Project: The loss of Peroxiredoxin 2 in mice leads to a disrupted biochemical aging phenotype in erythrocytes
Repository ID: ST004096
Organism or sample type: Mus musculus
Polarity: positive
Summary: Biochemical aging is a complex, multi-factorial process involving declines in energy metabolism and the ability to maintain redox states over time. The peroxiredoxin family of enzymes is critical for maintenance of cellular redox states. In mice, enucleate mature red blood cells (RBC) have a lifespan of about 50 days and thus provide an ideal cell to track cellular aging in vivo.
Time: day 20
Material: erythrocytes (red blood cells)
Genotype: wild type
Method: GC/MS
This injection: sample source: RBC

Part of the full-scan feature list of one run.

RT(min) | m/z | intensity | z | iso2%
11.62 | 85.1 | 1.1e5 | - | -
11.62 | 273.5 | 1.1e5 | - | -
11.62 | 106.1 | 1.0e5 | - | -
11.62 | 116.1 | 1.0e5 | - | -
11.62 | 76.0 | 9.1e4 | - | -
11.62 | 120.0 | 8.4e4 | - | -
11.62 | 53.1 | 6.9e4 | - | -
11.62 | 148.3 | 6.6e4 | - | -
11.62 | 115.2 | 6.3e4 | - | -
11.62 | 243.2 | 6.1e4 | - | -
11.62 | 105.3 | 2.4e5 | - | -
11.62 | 315.1 | 1.7e5 | 1 | 15
11.62 | 103.0 | 1.3e5 | - | -
11.62 | 119.0 | 1.1e5 | - | -
11.62 | 89.2 | 7.7e4 | - | -
11.62 | 84.0 | 6.9e4 | - | -
11.62 | 298.1 | 6.9e4 | - | -
11.62 | 359.2 | 5.9e4 | - | -
11.63 | 217.2 | 1.3e5 | - | -
11.63 | 357.3 | 8.5e4 | 1 | -
11.63 | 300.1 | 5.9e4 | - | -
11.64 | 83.1 | 6.8e4 | - | -
11.66 | 191.0 | 9.5e4 | - | -
11.68 | 131.0 | 7.6e4 | - | -
11.70 | 93.0 | 9.4e4 | - | -
11.71 | 133.0 | 8.3e4 | - | -
11.72 | 209.2 | 1.1e5 | - | -
11.76 | 281.1 | 1.2e5 | - | -
11.76 | 93.1 | 7.3e4 | - | -
11.78 | 299.4 | 8.3e4 | - | -
11.78 | 206.4 | 8.4e4 | - | -
11.78 | 81.2 | 6.2e4 | - | -
11.79 | 305.3 | 9.7e4 | 1 | -
11.79 | 72.3 | 9.4e4 | - | -
11.79 | 85.2 | 8.2e4 | - | -
11.79 | 148.1 | 7.3e4 | - | -
11.79 | 300.1 | 6.8e4 | - | -
11.79 | 59.1 | 7.5e4 | - | -
11.80 | 93.1 | 9.4e4 | - | -
11.81 | 96.0 | 7.9e4 | - | -
11.82 | 327.4 | 1.6e5 | 1 | 11
11.83 | 281.1 | 1.1e5 | - | -
11.83 | 69.1 | 6.5e4 | - | -
11.83 | 149.1 | 7.7e4 | - | -
11.83 | 314.2 | 7.2e4 | - | -
11.84 | 96.4 | 7.2e4 | - | -
11.84 | 146.3 | 6.2e4 | - | -
11.85 | 206.1 | 8.6e4 | - | -
11.86 | 298.2 | 6.0e4 | - | -
11.88 | 70.2 | 6.0e4 | - | -
11.89 | 149.1 | 7.3e4 | - | -
11.90 | 93.0 | 8.5e4 | - | -
11.92 | 315.2 | 2.4e5 | - | -
11.92 | 72.4 | 1.8e5 | - | -
11.92 | 387.3 | 1.4e5 | - | -
11.92 | 217.2 | 1.4e5 | - | -
11.92 | 341.0 | 1.0e5 | 1 | -
11.92 | 316.3 | 8.9e4 | - | -
11.92 | 243.1 | 7.5e4 | - | -
11.92 | 317.2 | 6.9e4 | - | -
11.92 | 254.0 | 6.7e4 | 1 | -
11.92 | 284.2 | 6.1e4 | - | -
11.93 | 314.2 | 1.5e5 | - | -
11.93 | 227.1 | 1.2e5 | - | -
11.93 | 225.2 | 1.0e5 | - | -
11.93 | 369.1 | 8.4e4 | - | -
11.93 | 193.1 | 7.7e4 | - | -
11.93 | 55.2 | 7.4e4 | - | -
11.93 | 283.3 | 6.6e4 | - | -
11.93 | 253.1 | 5.9e4 | - | -
11.93 | 133.2 | 8.2e4 | - | -
11.94 | 209.1 | 1.1e5 | - | -
11.95 | 208.0 | 1.2e5 | - | -
11.95 | 205.1 | 8.2e4 | - | -
11.95 | 57.2 | 6.6e4 | - | -
11.95 | 280.2 | 5.9e4 | - | -
11.96 | 221.1 | 6.4e4 | - | -
11.98 | 66.1 | 6.0e4 | - | -
12.00 | 280.9 | 7.9e4 | - | -
12.00 | 221.2 | 6.0e4 | - | -
12.01 | 342.3 | 2.4e5 | - | -
12.01 | 315.1 | 2.2e5 | 1 | 28
12.01 | 191.2 | 1.5e5 | - | -
12.01 | 343.2 | 1.4e5 | - | -
12.01 | 133.1 | 1.4e5 | - | -
12.01 | 204.3 | 1.2e5 | - | -
12.01 | 242.2 | 1.1e5 | - | -
12.01 | 344.3 | 9.7e4 | 1 | -
12.01 | 318.2 | 8.1e4 | 1 | -
12.01 | 225.2 | 7.9e4 | - | -
12.01 | 269.3 | 7.1e4 | - | -
12.01 | 369.1 | 6.4e4 | - | -
12.01 | 71.2 | 6.2e4 | - | -
12.01 | 243.2 | 2.1e5 | 1 | 22
12.01 | 204.0 | 1.5e5 | - | -
12.01 | 341.9 | 1.4e5 | - | -
12.01 | 271.3 | 8.5e4 | 1 | -
12.01 | 270.2 | 8.2e4 | - | -
12.01 | 255.3 | 7.3e4 | - | -
12.01 | 314.3 | 6.3e4 | - | -
12.01 | 369.6 | 6.0e4 | - | -
12.02 | 146.0 | 8.9e4 | - | -
12.02 | 217.2 | 8.7e4 | - | -
12.02 | 230.2 | 7.2e4 | - | -
12.04 | 94.0 | 7.9e4 | - | -
12.04 | 166.5 | 7.3e4 | - | -
12.04 | 54.1 | 6.9e4 | - | -
12.04 | 118.9 | 6.8e4 | - | -
12.04 | 67.1 | 2.2e5 | - | -
12.04 | 81.1 | 2.0e5 | - | -
12.04 | 95.1 | 1.7e5 | - | -
12.04 | 79.1 | 1.5e5 | - | -
12.04 | 337.4 | 1.2e5 | - | -
12.04 | 68.2 | 9.4e4 | - | -
12.04 | 108.9 | 7.3e4 | - | -
12.04 | 93.1 | 7.1e4 | - | -
12.04 | 80.1 | 7.1e4 | - | -
12.04 | 66.1 | 6.8e4 | - | -
12.05 | 206.4 | 1.3e5 | - | -
12.05 | 57.2 | 9.9e4 | - | -
12.05 | 120.1 | 5.9e4 | - | -
12.06 | 69.0 | 2.2e5 | - | -
12.06 | 145.1 | 1.9e5 | - | -
12.06 | 128.3 | 1.8e5 | - | -
12.06 | 131.1 | 1.3e5 | - | -
12.06 | 97.1 | 1.2e5 | - | -
12.06 | 116.4 | 1.2e5 | - | -
12.06 | 84.2 | 1.2e5 | - | -
12.06 | 56.2 | 1.0e5 | - | -
12.06 | 338.7 | 1.0e5 | - | -
12.06 | 130.0 | 1.0e5 | - | -
12.06 | 110.1 | 8.7e4 | - | -
12.06 | 54.2 | 7.7e4 | - | -
12.06 | 70.0 | 7.7e4 | - | -
12.06 | 124.1 | 6.0e4 | - | -
12.06 | 96.1 | 1.7e5 | - | -
12.06 | 82.1 | 1.3e5 | - | -
12.06 | 132.2 | 1.1e5 | - | -
12.06 | 83.0 | 1.1e5 | - | -
12.06 | 98.1 | 8.6e4 | - | -
12.06 | 71.2 | 7.2e4 | - | -
12.08 | 72.1 | 7.8e4 | - | -
12.08 | 145.3 | 7.7e4 | - | -
12.09 | 82.1 | 6.1e4 | - | -
12.11 | 74.5 | 1.5e5 | - | -
12.11 | 69.1 | 7.7e4 | - | -
12.12 | 72.7 | 2.4e5 | - | -
12.13 | 93.1 | 7.8e4 | - | -
12.13 | 298.9 | 1.3e5 | - | -
12.14 | 206.3 | 1.2e5 | - | -
12.15 | 297.6 | 8.7e4 | - | -
12.15 | 201.2 | 7.3e4 | - | -
12.15 | 315.2 | 7.2e4 | - | -
12.15 | 339.3 | 5.9e4 | - | -
12.15 | 69.1 | 2.8e5 | - | -
12.15 | 57.2 | 2.4e5 | - | -
12.15 | 116.1 | 2.1e5 | - | -
12.15 | 83.1 | 1.7e5 | - | -
12.15 | 133.1 | 1.5e5 | - | -
12.15 | 67.2 | 1.4e5 | - | -
12.15 | 54.5 | 1.2e5 | - | -
12.15 | 71.3 | 1.1e5 | - | -
12.15 | 97.1 | 1.0e5 | - | -
12.15 | 313.3 | 9.0e4 | - | -
12.15 | 340.4 | 8.6e4 | - | -
12.15 | 297.3 | 7.9e4 | - | -
12.15 | 79.0 | 7.4e4 | - | -
12.15 | 98.1 | 7.3e4 | 1 | -
12.15 | 202.3 | 6.4e4 | - | -
12.15 | 81.5 | 6.4e4 | - | -
12.15 | 59.0 | 6.2e4 | - | -
12.15 | 187.2 | 6.1e4 | - | -
12.15 | 95.2 | 5.9e4 | - | -
12.15 | 84.2 | 5.9e4 | - | -
12.15 | 299.2 | 1.4e5 | - | -
12.15 | 70.9 | 1.3e5 | - | -
12.15 | 56.1 | 1.1e5 | - | -
12.15 | 144.2 | 7.5e4 | - | -
12.15 | 149.4 | 5.9e4 | - | -
12.16 | 205.7 | 1.0e5 | - | -
12.16 | 96.3 | 8.3e4 | - | -
12.16 | 185.4 | 6.4e4 | - | -
12.16 | 217.2 | 1.3e5 | - | -
12.18 | 206.4 | 1.1e5 | - | -
12.19 | 148.0 | 8.6e4 | - | -
12.20 | 193.1 | 6.6e4 | - | -
12.22 | 148.2 | 9.5e4 | - | -
12.22 | 204.3 | 7.6e4 | - | -
12.22 | 210.9 | 7.5e4 | - | -
12.23 | 300.2 | 6.4e4 | - | -
12.24 | 221.1 | 9.1e4 | - | -
12.24 | 191.0 | 8.0e4 | - | -
12.25 | 72.5 | 1.3e5 | - | -
12.26 | 193.2 | 9.8e4 | - | -
12.26 | 315.2 | 7.0e4 | - | -
12.26 | 95.6 | 6.9e4 | - | -
12.26 | 96.2 | 6.0e4 | - | -
12.28 | 133.1 | 8.7e4 | - | -
12.31 | 115.0 | 6.3e4 | - | -
12.34 | 206.1 | 8.3e4 | - | -
